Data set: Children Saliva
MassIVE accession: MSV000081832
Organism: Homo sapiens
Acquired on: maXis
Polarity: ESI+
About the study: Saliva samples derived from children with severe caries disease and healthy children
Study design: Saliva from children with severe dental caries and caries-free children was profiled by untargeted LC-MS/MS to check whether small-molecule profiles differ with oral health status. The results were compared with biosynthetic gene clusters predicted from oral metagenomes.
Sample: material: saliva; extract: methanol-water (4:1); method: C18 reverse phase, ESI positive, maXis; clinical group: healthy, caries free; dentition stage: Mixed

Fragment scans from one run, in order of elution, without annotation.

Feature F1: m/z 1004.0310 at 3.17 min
241.134:20 / 323.143:24 / 324.851:11 / 477.177:9 / 499.891:16 / 541.218:13 / 551.809:10 / 597.336:18 / 599.219:24 / 653.726:19 / 669.482:35 / 678.947:15 / 686.873:11 / 778.858:22 / 880.360:24 / 888.646:8 / 915.582:8 / 930.333:24 / 943.981:100 / 945.028:27 / 945.998:45 / 962.309:10

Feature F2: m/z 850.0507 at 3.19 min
170.074:27 / 211.059:15 / 228.118:26 / 305.903:15 / 337.936:11 / 443.025:19 / 509.880:15 / 512.098:16 / 551.998:14 / 563.994:17 / 566.965:12 / 617.267:18 / 627.896:10 / 666.277:14 / 674.995:12 / 675.968:11 / 676.038:17 / 704.920:14 / 798.954:17 / 808.002:100 / 808.994:39 / 809.998:13

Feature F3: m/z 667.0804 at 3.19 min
165.943:8 / 199.134:8 / 226.103:10 / 235.016:7 / 250.927:10 / 362.048:8 / 365.012:10 / 413.982:5 / 431.961:8 / 437.058:8 / 442.791:7 / 475.981:6 / 481.956:6 / 524.586:12 / 540.012:14 / 571.933:5 / 593.010:6 / 606.929:4 / 622.028:100 / 622.090:11 / 623.032:17 / 664.986:4

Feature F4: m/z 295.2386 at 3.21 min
113.964:14 / 123.118:49 / 156.100:21 / 161.094:4 / 182.115:15 / 235.059:12 / 254.898:22 / 276.104:18 / 295.240:100

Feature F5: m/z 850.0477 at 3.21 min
236.963:12 / 292.914:12 / 317.933:9 / 391.936:12 / 391.954:15 / 451.960:10 / 479.871:8 / 523.965:10 / 525.689:8 / 527.269:17 / 543.955:13 / 544.878:7 / 675.995:8 / 693.680:10 / 711.253:10 / 752.686:8 / 776.690:10 / 789.543:12 / 808.003:100 / 809.005:9 / 809.125:12 / 850.056:24

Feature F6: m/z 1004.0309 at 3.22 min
237.109:48 / 281.213:31 / 285.931:24 / 376.328:23 / 413.952:26 / 443.048:16 / 456.108:27 / 560.757:18 / 598.174:14 / 649.054:16 / 712.728:30 / 786.088:18 / 814.903:19 / 826.362:11 / 828.821:24 / 880.949:16 / 881.280:29 / 934.138:25 / 943.781:17 / 944.020:100 / 945.001:13 / 945.973:12

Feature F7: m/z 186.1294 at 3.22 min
114.967:11 / 115.963:17 / 127.094:62 / 128.953:32 / 130.117:20 / 144.993:20 / 145.101:34 / 146.965:24 / 162.015:30 / 162.096:31 / 163.115:100 / 163.936:25 / 178.997:16 / 180.018:28 / 184.138:21

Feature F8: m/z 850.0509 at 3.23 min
140.063:15 / 228.113:17 / 234.013:13 / 276.970:17 / 349.981:14 / 358.090:10 / 411.963:11 / 434.941:9 / 452.951:9 / 458.200:15 / 503.736:11 / 523.994:15 / 573.913:13 / 583.954:21 / 618.921:10 / 655.960:19 / 674.777:13 / 675.983:28 / 790.990:16 / 799.057:15 / 808.008:100 / 809.000:27

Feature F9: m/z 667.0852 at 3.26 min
253.240:10 / 291.928:12 / 320.916:16 / 324.836:17 / 331.966:19 / 381.854:11 / 387.884:12 / 393.966:13 / 403.963:19 / 420.369:6 / 455.989:19 / 457.993:15 / 477.992:12 / 484.330:20 / 538.721:9 / 540.007:17 / 545.972:12 / 622.034:100 / 622.877:7 / 624.056:11 / 631.216:16 / 658.901:15

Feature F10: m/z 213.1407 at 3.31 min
111.034:7 / 145.046:10 / 148.977:9 / 156.107:9 / 166.091:7 / 184.974:8 / 197.113:8 / 213.142:100

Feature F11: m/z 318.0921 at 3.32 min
121.106:7 / 167.018:50 / 187.025:7 / 216.047:100 / 217.054:10 / 218.052:10 / 226.053:12 / 227.064:8 / 229.120:7 / 239.124:7 / 244.080:6 / 246.058:65 / 246.873:5 / 247.066:10 / 248.052:7 / 257.062:5 / 258.059:10 / 259.061:6 / 285.085:5 / 287.079:7 / 287.145:6 / 318.093:17

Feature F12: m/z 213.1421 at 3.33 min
113.016:9 / 125.989:8 / 127.026:11 / 131.930:14 / 143.996:12 / 145.046:9 / 172.960:9 / 179.109:2 / 194.952:6 / 197.106:5 / 213.141:100

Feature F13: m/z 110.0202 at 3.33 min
87.004:25 / 89.506:18 / 97.654:3 / 98.513:100

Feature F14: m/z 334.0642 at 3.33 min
163.074:100 / 164.073:11 / 167.177:7 / 177.087:9 / 195.100:23 / 208.126:3 / 225.113:81 / 226.106:10 / 227.110:7 / 239.124:30 / 252.983:11 / 269.150:8 / 271.155:23 / 278.086:10 / 283.147:8 / 291.041:4 / 301.160:38 / 302.169:11 / 305.996:9 / 317.092:10 / 319.177:9 / 334.066:19

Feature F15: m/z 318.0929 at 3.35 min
91.056:8 / 131.060:11 / 157.010:9 / 177.083:10 / 184.051:15 / 187.025:25 / 216.048:100 / 217.049:11 / 218.046:6 / 226.051:30 / 227.058:9 / 239.134:8 / 240.122:11 / 244.068:17 / 246.060:93 / 246.094:8 / 247.067:13 / 248.049:11 / 257.084:11 / 275.083:12 / 281.181:7 / 295.075:7

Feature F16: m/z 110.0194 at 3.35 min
87.003:22 / 89.506:25 / 98.512:100 / 99.013:27 / 110.022:26

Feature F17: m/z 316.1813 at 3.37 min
120.062:5 / 149.056:6 / 163.073:100 / 164.072:8 / 167.010:3 / 177.084:11 / 179.104:4 / 207.097:9 / 209.113:14 / 210.119:5 / 215.093:4 / 216.050:8 / 234.195:5 / 239.127:71 / 240.137:5 / 253.146:6 / 285.159:5 / 292.125:4

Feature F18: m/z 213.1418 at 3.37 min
95.051:13 / 115.075:15 / 125.983:12 / 129.047:13 / 131.058:11 / 165.071:17 / 172.961:14 / 179.097:4 / 213.141:100

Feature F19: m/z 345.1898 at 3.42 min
143.055:4 / 163.074:86 / 163.179:3 / 163.973:10 / 177.089:95 / 177.948:14 / 205.968:10 / 207.070:13 / 207.098:100 / 208.101:38 / 218.075:11 / 239.126:68 / 253.144:18 / 259.116:9 / 269.135:25 / 283.152:21 / 284.154:19 / 301.168:8 / 303.062:8 / 311.205:10 / 343.127:16

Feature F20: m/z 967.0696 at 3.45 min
229.919:6 / 238.955:3 / 259.056:3 / 293.161:4 / 341.930:4 / 431.938:4 / 482.989:3 / 489.597:3 / 541.006:3 / 566.958:4 / 677.980:7 / 678.061:3 / 682.339:4 / 754.840:3 / 769.977:4 / 789.999:11 / 790.977:4 / 791.010:3 / 853.825:3 / 922.005:100 / 923.018:17 / 923.992:3

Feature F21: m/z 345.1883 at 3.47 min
136.048:20 / 163.077:59 / 164.075:29 / 177.087:57 / 177.201:20 / 207.097:100 / 239.131:5 / 269.135:30 / 270.139:42 / 283.149:22 / 284.155:17 / 326.082:23 / 343.154:13

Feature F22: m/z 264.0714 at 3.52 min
103.051:7 / 104.063:3 / 131.058:9 / 132.042:5 / 163.065:4 / 166.030:9 / 167.017:37 / 169.010:5 / 184.042:10 / 203.038:4 / 226.053:29 / 227.056:5 / 242.092:3 / 244.064:30 / 245.066:7 / 246.059:100 / 246.135:5 / 247.061:16 / 248.061:13 / 248.105:4 / 262.065:3 / 264.070:13

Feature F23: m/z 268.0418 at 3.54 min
115.081:19 / 151.984:11 / 153.090:17 / 159.080:13 / 166.081:20 / 210.116:3 / 210.177:9 / 220.923:13 / 228.074:21 / 248.062:15 / 249.057:9 / 249.150:17 / 250.056:19 / 251.952:13 / 268.046:100

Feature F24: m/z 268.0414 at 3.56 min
127.072:15 / 163.070:19 / 166.089:14 / 193.123:18 / 210.184:22 / 227.212:23 / 251.205:12 / 268.040:100

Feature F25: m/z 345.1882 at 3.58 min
100.076:66 / 108.124:13 / 163.069:63 / 163.814:9 / 177.085:61 / 189.105:8 / 204.053:47 / 207.099:100 / 208.092:24 / 223.985:23 / 228.122:19 / 229.038:25 / 239.122:52 / 262.118:28 / 269.133:23 / 283.156:23 / 285.098:23 / 286.047:22 / 308.139:16 / 315.910:19 / 326.929:25 / 327.123:17

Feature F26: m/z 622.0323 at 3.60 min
174.058:5 / 203.965:7 / 247.935:5 / 247.995:4 / 251.128:3 / 270.978:4 / 285.959:3 / 289.949:6 / 311.944:4 / 329.952:5 / 331.952:4 / 375.967:3 / 393.969:6 / 398.963:4 / 413.976:3 / 415.972:4 / 455.996:4 / 519.257:4 / 539.294:4 / 539.879:4 / 539.999:12 / 622.031:100

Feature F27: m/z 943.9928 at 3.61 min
222.140:10 / 228.124:15 / 288.812:19 / 337.159:9 / 361.908:19 / 380.238:14 / 399.029:13 / 498.834:6 / 504.389:18 / 513.985:9 / 515.837:6 / 542.995:20 / 589.853:9 / 594.013:10 / 657.853:14 / 704.937:14 / 734.004:20 / 736.137:16 / 755.554:10 / 776.380:16 / 830.827:6 / 943.987:100

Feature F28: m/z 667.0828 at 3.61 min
172.058:6 / 226.110:10 / 243.018:8 / 287.956:12 / 290.923:15 / 301.085:8 / 305.171:5 / 375.952:7 / 391.974:10 / 444.983:7 / 456.834:6 / 474.955:4 / 492.441:11 / 494.004:7 / 503.357:7 / 540.005:13 / 567.109:9 / 585.274:9 / 622.031:100 / 623.031:28 / 634.073:5 / 660.816:12

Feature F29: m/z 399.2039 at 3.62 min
291.916:22 / 295.138:36 / 315.165:19 / 318.150:14 / 337.159:100 / 338.156:33 / 339.381:6 / 341.235:18 / 342.383:5 / 344.989:5

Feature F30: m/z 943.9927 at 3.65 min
202.932:12 / 374.878:11 / 392.990:16 / 395.166:12 / 414.840:11 / 477.918:16 / 534.809:12 / 551.945:9 / 573.111:13 / 573.814:14 / 650.818:6 / 674.627:14 / 694.770:6 / 743.010:18 / 769.667:9 / 772.872:6 / 793.841:11 / 795.060:9 / 808.812:16 / 828.884:5 / 885.421:16 / 943.987:100

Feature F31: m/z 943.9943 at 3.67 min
132.066:79 / 198.105:70 / 248.102:100 / 261.114:54 / 356.973:69 / 389.161:54 / 424.812:100 / 436.798:40 / 462.844:51 / 494.923:89 / 562.859:35 / 590.798:39 / 623.274:71 / 641.116:68 / 672.005:31 / 679.991:41 / 739.951:42 / 781.404:91 / 810.921:35 / 817.938:65 / 868.798:51 / 923.746:49

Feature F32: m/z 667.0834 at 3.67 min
186.965:13 / 291.935:6 / 350.944:6 / 393.975:4 / 395.970:9 / 413.977:11 / 451.942:10 / 457.993:5 / 478.007:7 / 488.782:9 / 540.006:15 / 541.887:4 / 558.020:6 / 569.855:8 / 579.858:8 / 594.126:7 / 622.031:100 / 622.090:13 / 623.029:14 / 625.830:9 / 629.951:6 / 631.162:6

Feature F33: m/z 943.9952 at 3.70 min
261.096:70 / 295.026:46 / 300.986:63 / 330.834:100 / 483.932:53 / 492.775:41 / 497.814:73 / 504.958:82 / 515.816:63 / 517.867:82 / 547.943:41 / 557.026:55 / 636.706:44 / 662.055:35 / 685.610:34 / 781.245:73 / 823.718:44 / 846.024:45 / 867.858:98 / 874.056:50 / 886.993:38 / 897.255:49

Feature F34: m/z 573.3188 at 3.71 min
141.996:4 / 163.074:5 / 165.089:5 / 177.092:14 / 195.106:7 / 207.100:59 / 209.119:4 / 227.128:13 / 239.081:4 / 239.124:6 / 283.151:67 / 283.223:4 / 284.159:19 / 301.158:5 / 315.177:100 / 316.176:17 / 359.201:4 / 477.250:6 / 510.266:5 / 533.784:4 / 541.299:25 / 542.296:5

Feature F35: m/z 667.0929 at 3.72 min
227.922:7 / 239.095:9 / 244.936:15 / 247.996:8 / 311.002:12 / 354.974:10 / 360.881:11 / 366.214:9 / 393.972:13 / 409.132:9 / 409.922:8 / 451.661:10 / 495.168:8 / 580.042:8 / 608.741:8 / 613.886:9 / 617.253:13 / 622.030:100 / 622.164:8 / 623.038:41 / 627.082:8 / 643.269:14

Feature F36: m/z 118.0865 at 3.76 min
97.009:11 / 118.086:100

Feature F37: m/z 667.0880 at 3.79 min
214.992:8 / 226.970:6 / 249.101:5 / 323.232:7 / 352.949:2 / 392.089:8 / 404.806:5 / 424.877:7 / 477.999:4 / 536.550:12 / 539.997:6 / 540.042:4 / 541.127:7 / 548.791:8 / 557.999:5 / 604.046:5 / 622.026:100 / 622.992:7 / 623.040:9 / 642.824:16

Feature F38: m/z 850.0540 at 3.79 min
140.067:33 / 154.987:18 / 164.030:17 / 193.996:25 / 225.932:19 / 226.107:24 / 227.102:16 / 245.948:20 / 309.966:19 / 488.909:19 / 520.920:17 / 566.942:13 / 571.102:16 / 583.972:17 / 606.797:13 / 643.994:22 / 675.985:14 / 706.925:22 / 794.812:19 / 807.927:25 / 808.011:100 / 808.074:21

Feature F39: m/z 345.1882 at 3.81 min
105.030:25 / 140.061:25 / 163.074:100 / 171.072:17 / 177.090:35 / 207.084:16 / 208.095:29 / 220.986:15 / 228.118:40 / 239.117:24 / 252.852:17 / 253.146:23 / 255.131:26 / 269.126:24 / 272.076:3 / 281.246:27 / 282.209:28 / 299.136:16 / 315.143:19 / 321.011:18 / 340.805:15

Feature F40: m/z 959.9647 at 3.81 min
208.162:3 / 462.696:8 / 630.919:5 / 705.744:13 / 715.991:12 / 790.070:15 / 797.527:8 / 804.683:8 / 825.977:11 / 827.779:4 / 849.994:8 / 851.020:11 / 858.323:8 / 910.574:9 / 919.433:10 / 940.987:14 / 959.967:100

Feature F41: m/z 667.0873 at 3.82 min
206.977:11 / 345.941:8 / 352.935:9 / 415.952:10 / 446.105:11 / 449.298:2 / 455.977:9 / 514.184:12 / 574.927:5 / 580.971:8 / 606.956:10 / 622.028:100 / 623.036:42 / 624.042:12 / 629.536:3 / 664.016:8

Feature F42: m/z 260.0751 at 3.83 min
91.046:28 / 155.140:9 / 166.036:16 / 167.014:48 / 176.104:41 / 184.038:22 / 187.022:54 / 205.191:28 / 221.037:6 / 240.072:99 / 258.080:51 / 258.252:35 / 260.075:100

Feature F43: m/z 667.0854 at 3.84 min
246.985:11 / 260.934:8 / 304.822:9 / 351.291:10 / 352.952:9 / 386.880:8 / 391.976:8 / 393.962:10 / 394.977:8 / 413.972:8 / 417.014:10 / 422.034:8 / 465.777:9 / 467.289:10 / 540.009:11 / 603.985:7 / 610.994:12 / 621.933:10 / 622.033:100 / 622.117:13 / 623.017:23 / 627.577:9

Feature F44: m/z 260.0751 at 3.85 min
160.070:5 / 166.017:4 / 167.014:43 / 217.168:9 / 222.061:6 / 240.063:16 / 258.080:13 / 258.245:9 / 260.074:100

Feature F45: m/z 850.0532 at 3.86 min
194.088:18 / 226.112:23 / 227.921:14 / 228.120:17 / 409.298:15 / 414.197:13 / 438.953:17 / 451.966:14 / 530.653:28 / 635.961:19 / 637.993:22 / 678.975:16 / 694.010:19 / 712.090:15 / 741.591:13 / 797.491:19 / 797.961:15 / 808.002:100 / 808.195:17 / 808.227:21 / 809.000:25 / 850.045:65

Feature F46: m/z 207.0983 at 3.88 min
124.114:6 / 164.085:6 / 170.121:7 / 177.089:100 / 178.089:8 / 182.991:5 / 184.966:8

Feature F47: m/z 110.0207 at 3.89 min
87.001:19 / 99.012:32 / 110.022:100

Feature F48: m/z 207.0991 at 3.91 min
76.078:5 / 140.071:6 / 143.993:6 / 173.077:4 / 177.088:100 / 178.091:12 / 207.097:11

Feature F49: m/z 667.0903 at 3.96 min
185.980:7 / 253.141:8 / 281.099:9 / 331.961:6 / 332.943:6 / 361.033:5 / 365.143:8 / 383.965:8 / 398.766:6 / 411.805:7 / 413.214:7 / 416.959:5 / 425.140:8 / 427.105:6 / 493.991:8 / 503.361:11 / 622.025:100 / 623.003:11 / 624.039:5 / 626.086:5 / 646.821:7 / 651.952:6

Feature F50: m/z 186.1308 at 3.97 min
115.964:8 / 125.977:8 / 127.085:19 / 127.115:8 / 135.945:9 / 143.088:7 / 145.105:46 / 163.115:69 / 163.939:11 / 164.116:5 / 179.988:6 / 181.122:17 / 182.130:6 / 186.131:100

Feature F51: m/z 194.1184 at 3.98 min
116.995:12 / 133.963:13 / 135.042:13 / 158.003:19 / 167.067:10 / 194.115:100

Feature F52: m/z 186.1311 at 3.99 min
75.023:15 / 123.104:12 / 127.095:23 / 141.964:7 / 145.104:56 / 145.124:8 / 149.131:11 / 163.115:100 / 163.939:27 / 164.117:27 / 169.068:13 / 182.119:9

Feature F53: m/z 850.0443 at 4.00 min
320.878:19 / 320.936:15 / 370.984:14 / 377.224:17 / 383.936:23 / 396.949:16 / 503.989:15 / 532.033:13 / 563.975:13 / 571.807:19 / 583.109:22 / 634.960:17 / 663.119:15 / 667.354:17 / 696.928:14 / 731.887:19 / 736.765:17 / 757.984:22 / 771.026:16 / 808.001:100 / 808.095:20 / 850.042:17

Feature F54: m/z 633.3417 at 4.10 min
177.084:37 / 178.098:21 / 195.078:29 / 207.123:33 / 239.128:72 / 255.156:20 / 270.139:29 / 283.147:39 / 292.838:26 / 301.165:77 / 315.178:100 / 361.929:36 / 465.160:19 / 532.998:23 / 539.297:22 / 553.149:23 / 553.294:24 / 571.307:27 / 572.318:21 / 579.068:26 / 582.855:37 / 615.350:20

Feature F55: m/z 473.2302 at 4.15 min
149.068:13 / 183.171:16 / 219.014:15 / 228.117:20 / 235.091:6 / 237.900:12 / 263.868:6 / 300.030:7 / 302.040:15 / 306.199:9 / 324.853:6 / 339.120:11 / 411.235:20 / 412.003:8 / 473.228:100

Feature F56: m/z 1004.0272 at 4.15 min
256.931:20 / 362.864:20 / 427.050:16 / 578.758:17 / 582.886:24 / 583.954:33 / 648.985:13 / 715.899:20 / 765.883:35 / 861.706:16 / 873.720:21 / 883.840:9 / 885.547:24 / 889.316:6 / 903.893:6 / 906.087:12 / 944.010:100 / 944.999:83 / 949.011:13

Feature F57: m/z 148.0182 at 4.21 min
130.008:100

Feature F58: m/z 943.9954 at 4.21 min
205.022:17 / 228.122:17 / 261.117:20 / 333.197:9 / 360.891:23 / 393.229:17 / 414.933:16 / 483.758:3 / 571.579:5 / 617.006:15 / 693.626:12 / 700.757:13 / 735.702:14 / 888.178:18 / 901.104:22 / 906.119:15 / 940.963:17 / 943.990:100

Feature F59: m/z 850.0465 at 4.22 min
212.911:21 / 226.112:24 / 228.123:22 / 242.184:20 / 248.919:21 / 267.990:23 / 419.982:26 / 459.966:24 / 462.999:28 / 478.739:24 / 484.967:25 / 515.002:21 / 523.959:28 / 545.987:26 / 673.799:25 / 697.008:21 / 747.087:27 / 807.989:100 / 808.043:32 / 809.023:47 / 815.607:37 / 850.048:64

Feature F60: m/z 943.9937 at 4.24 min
241.138:30 / 267.207:21 / 414.203:30 / 424.838:26 / 434.139:25 / 462.765:16 / 507.807:23 / 512.703:20 / 532.711:23 / 536.913:16 / 567.022:18 / 699.939:23 / 702.074:16 / 711.362:24 / 718.720:18 / 739.957:23 / 757.078:16 / 809.221:20 / 821.488:30 / 879.453:16 / 908.834:26 / 943.989:100

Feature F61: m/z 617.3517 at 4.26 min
165.086:27 / 166.090:16 / 177.088:58 / 179.095:14 / 181.118:16 / 195.099:100 / 207.102:99 / 208.104:23 / 239.131:13 / 253.138:21 / 271.150:15 / 283.151:85 / 284.153:17 / 315.176:24 / 329.191:14 / 359.202:40 / 553.283:14 / 554.314:11 / 585.323:73 / 586.328:43 / 586.543:12 / 587.332:26

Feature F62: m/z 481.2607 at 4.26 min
132.003:32 / 162.011:19 / 177.088:100 / 178.090:29 / 193.117:16 / 197.108:21 / 207.091:37 / 246.948:21 / 253.138:48 / 267.127:17 / 268.125:16 / 283.150:45 / 284.144:14 / 313.153:15 / 329.195:26 / 330.194:25 / 343.171:31 / 359.196:76 / 360.204:48 / 378.223:18 / 427.727:16 / 429.162:13

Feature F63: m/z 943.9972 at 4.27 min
370.161:15 / 504.040:16 / 520.171:9 / 568.725:7 / 625.247:2 / 659.915:6 / 660.128:9 / 678.987:6 / 690.050:9 / 750.731:8 / 770.224:8 / 776.802:10 / 779.385:19 / 807.569:10 / 811.227:4 / 823.414:16 / 842.710:8 / 858.719:5 / 909.830:3 / 943.983:100
